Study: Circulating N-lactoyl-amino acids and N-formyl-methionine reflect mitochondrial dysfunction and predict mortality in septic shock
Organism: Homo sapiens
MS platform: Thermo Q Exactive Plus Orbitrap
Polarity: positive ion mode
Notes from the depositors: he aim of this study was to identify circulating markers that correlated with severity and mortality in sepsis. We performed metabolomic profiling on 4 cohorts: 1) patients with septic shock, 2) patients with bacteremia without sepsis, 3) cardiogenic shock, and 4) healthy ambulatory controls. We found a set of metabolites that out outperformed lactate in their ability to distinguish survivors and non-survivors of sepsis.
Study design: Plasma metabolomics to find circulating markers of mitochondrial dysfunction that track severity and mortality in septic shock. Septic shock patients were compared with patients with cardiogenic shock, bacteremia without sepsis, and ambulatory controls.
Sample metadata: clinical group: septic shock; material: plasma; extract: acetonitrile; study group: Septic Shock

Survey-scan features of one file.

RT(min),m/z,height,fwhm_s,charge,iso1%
2.78,529.029,5.2e4,30,-,-
2.78,81.033,4.4e4,30,-,-
2.80,102.055,9.7e5,10,1,5
2.80,450.321,8.2e5,35,-,-
2.80,512.335,5.5e5,26,1,28
2.80,415.134,5.3e5,31,1,20
2.80,432.311,4.5e5,35,-,-
2.80,235.119,2.8e5,12,1,12
2.80,358.259,2.7e5,27,-,-
2.80,414.300,2.6e5,36,-,-
2.80,431.108,1.7e5,22,1,22
2.80,534.316,1.5e5,26,-,-
2.80,300.217,1.2e5,21,-,-
2.80,154.097,9.5e4,12,-,-
2.80,248.168,6.8e4,22,-,-
2.80,212.103,5.9e4,11,-,-
2.80,290.230,5.9e4,21,-,-
2.80,785.296,4.4e4,19,1,39
2.80,452.327,4.2e4,33,-,-
2.82,134.081,7.1e4,11,-,-
2.82,234.085,5.1e4,10,-,-
2.84,291.222,1.4e5,20,-,-
2.84,85.028,1.3e5,9,-,-
2.84,135.997,9.9e4,9,-,-
2.84,167.074,5.4e4,10,-,-
2.84,494.285,4.5e4,33,-,-
2.84,288.204,4.2e4,21,-,-
2.86,132.987,1.9e5,9,-,-
2.86,433.314,1.3e5,35,-,-
2.86,291.219,1.3e5,21,1,15
2.86,71.995,7.7e4,21,-,-
2.86,291.258,4.3e4,17,-,-
2.86,229.143,4.2e4,20,-,-
2.88,202.086,2.0e5,26,-,-
2.88,198.062,1.4e5,12,-,-
2.88,309.121,1.1e5,24,-,-
2.88,107.967,7.5e4,37,-,-
2.88,243.084,6.1e4,12,-,-
2.88,174.055,5.3e4,17,-,-
2.88,288.200,5.1e4,19,-,-
2.88,139.087,5.1e4,28,-,-
2.90,183.074,6.7e4,10,-,-
2.90,362.142,5.6e4,11,-,-
2.92,445.160,8.0e5,14,1,30
2.92,633.958,2.4e5,16,1,27
2.92,585.269,1.7e5,14,1,43
2.92,473.307,1.2e5,31,-,-
2.92,249.104,7.7e4,11,-,-
2.92,307.997,4.5e4,14,-,-
2.92,207.105,4.4e4,23,-,-
2.94,271.165,6.5e5,27,1,14
2.94,190.050,3.6e5,23,1,12
2.94,494.046,2.6e5,15,-,-
2.94,359.124,2.1e5,25,-,-
2.94,162.058,1.4e5,22,-,-
2.94,356.243,1.3e5,26,1,20
2.94,292.022,1.3e5,14,-,-
2.94,143.082,1.3e5,14,-,-
2.94,386.124,1.1e5,21,1,18
2.94,480.232,1.0e5,21,1,20
2.94,477.173,6.3e4,15,-,-
2.94,139.048,5.9e4,11,-,-
2.94,472.217,5.5e4,19,-,-
2.94,477.213,5.4e4,22,-,-
2.94,105.034,5.3e4,14,-,-
2.94,273.094,5.2e4,11,-,-
2.94,194.085,5.1e4,11,-,-
2.94,246.925,4.6e4,14,-,-
2.94,127.039,4.3e4,20,-,-
2.94,245.092,4.1e4,19,-,-
2.96,265.116,7.1e4,41,-,-
2.96,181.053,6.1e4,10,-,-
2.98,270.041,7.2e5,14,1,9
2.98,215.070,5.3e5,10,1,8
2.98,166.072,5.1e5,10,1,5
2.98,137.071,4.4e5,28,1,8
2.98,472.303,4.3e5,31,-,-
2.98,173.078,3.1e5,10,1,7
2.98,125.071,1.8e5,28,-,-
2.98,150.091,1.3e5,14,-,-
2.98,214.073,1.3e5,10,-,-
2.98,168.102,1.1e5,14,-,-
2.98,210.114,1.1e5,9,-,-
2.98,286.015,9.6e4,12,-,-
2.98,488.277,9.0e4,35,-,-
2.98,230.048,8.4e4,12,-,-
2.98,188.054,8.2e4,11,-,-
2.98,291.132,7.2e4,12,-,-
2.98,101.071,6.9e4,88,-,-
2.98,187.108,5.7e4,11,-,-
2.98,165.091,5.7e4,17,-,-
2.98,281.147,5.4e4,12,-,-
2.98,100.039,5.4e4,14,-,-
2.98,269.150,5.2e4,15,-,-
2.98,180.066,5.2e4,15,-,-
2.98,312.126,4.9e4,21,-,-
2.98,375.098,4.8e4,41,-,-
2.98,425.121,4.2e4,11,-,-
2.98,315.087,4.1e4,25,-,-
3.00,283.104,1.0e6,11,1,10
3.00,308.085,8.6e5,11,1,11
3.00,293.147,8.1e5,22,1,13
3.00,154.061,7.4e5,10,1,7
3.00,286.103,6.0e5,10,1,13
3.00,321.059,5.3e5,11,1,13
3.00,324.059,3.8e5,11,1,12
3.00,479.229,3.1e5,21,-,-
3.00,409.147,3.0e5,14,1,24
3.00,112.051,2.4e5,10,-,-
3.00,195.076,2.3e5,12,-,-
3.00,120.044,2.3e5,12,-,-
3.00,136.062,1.2e5,17,-,-
3.00,583.756,1.2e5,10,-,-
3.00,141.139,1.1e5,11,-,-
3.00,245.186,8.9e4,17,-,-
3.00,288.088,8.0e4,25,-,-
3.00,387.165,7.9e4,30,-,-
3.00,315.134,7.6e4,32,-,-
3.00,150.078,6.1e4,12,-,-
3.00,495.049,5.8e4,14,-,-
3.00,203.089,5.8e4,14,-,-
3.00,193.088,5.7e4,10,-,-
3.00,231.044,5.5e4,11,-,-
3.00,289.071,5.5e4,22,-,-
3.00,197.084,5.1e4,10,-,-
3.00,220.108,5.1e4,20,-,-
3.00,259.165,5.0e4,14,-,-
3.00,329.218,4.7e4,25,-,-
3.00,641.214,4.7e4,14,-,-
3.00,330.098,4.5e4,20,-,-
3.00,135.092,4.5e4,12,-,-
3.03,605.236,7.4e4,19,1,47
3.05,145.076,8.8e4,15,-,-
3.07,341.157,3.6e5,11,1,14
3.07,407.131,3.3e5,17,1,19
3.07,246.108,1.0e5,9,-,-
3.07,181.061,1.0e5,13,-,-
3.07,279.132,9.9e4,7,-,-
3.07,157.097,5.9e4,10,-,-
3.07,277.127,4.5e4,10,-,-
3.07,430.295,4.4e4,12,-,-
3.07,155.070,4.4e4,25,-,-
3.07,214.069,4.2e4,9,-,-
3.09,122.081,7.1e5,20,-,-
3.09,508.061,3.0e5,15,1,27
3.09,424.211,2.8e5,17,1,27
3.09,441.124,2.2e5,6,1,14
3.09,199.001,1.9e5,28,-,-
3.09,174.998,1.7e5,16,-,-
3.09,582.246,1.0e5,21,-,-
3.09,128.953,8.3e4,6,-,-
3.09,200.997,8.1e4,25,-,-
3.09,649.983,7.4e4,35,-,-
3.09,430.162,7.4e4,25,-,-
3.09,110.071,5.0e4,32,-,-
3.11,138.043,7.0e5,5,-,-
3.11,174.103,2.4e5,7,-,-
3.11,257.149,9.9e4,13,-,-
3.11,429.185,4.9e4,5,-,-
3.13,200.054,4.4e5,6,-,-
3.13,160.025,2.4e5,6,-,-
3.13,308.183,2.3e5,10,1,18
3.13,311.040,1.4e5,6,-,-
3.13,110.035,1.1e5,6,-,-
3.13,498.189,8.4e4,6,-,-
3.13,197.001,6.4e4,9,-,-
3.13,551.172,6.1e4,5,-,-
3.13,137.027,5.9e4,5,-,-
3.13,175.999,5.3e4,5,-,-
3.15,181.010,4.6e5,6,-,-
3.15,104.992,2.0e5,11,-,-
3.15,182.104,1.6e5,6,-,-
3.15,274.201,1.6e5,13,-,-
3.15,100.112,1.5e5,95,-,-
3.15,659.202,8.0e4,6,-,-
3.15,196.984,7.7e4,5,-,-
3.15,178.072,6.9e4,6,-,-
3.15,111.092,6.8e4,41,-,-
3.15,429.113,6.1e4,9,-,-
3.17,273.084,1.0e6,6,1,12
3.17,272.086,7.8e5,4,-,-
3.17,195.099,2.9e5,7,-,-
3.17,325.017,2.0e5,6,-,-
3.17,481.067,1.7e5,6,-,-
3.17,360.274,1.6e5,11,-,-
3.17,119.035,1.0e5,6,-,-
3.17,226.069,1.0e5,21,-,-
3.17,73.076,5.5e4,26,-,-
3.17,417.263,5.5e4,7,-,-
3.17,71.549,5.4e4,10,-,-
3.19,456.310,9.0e5,7,1,29
3.19,114.107,7.9e5,5,-,-
3.19,257.113,7.6e5,8,1,16
3.19,251.101,5.2e5,6,-,-
3.19,396.162,2.9e5,6,-,-
3.19,267.059,2.5e5,5,-,-
3.19,186.076,1.7e5,7,-,-
3.19,85.028,1.7e5,6,-,-
3.19,267.009,1.6e5,10,-,-
3.19,158.118,1.4e5,5,-,-
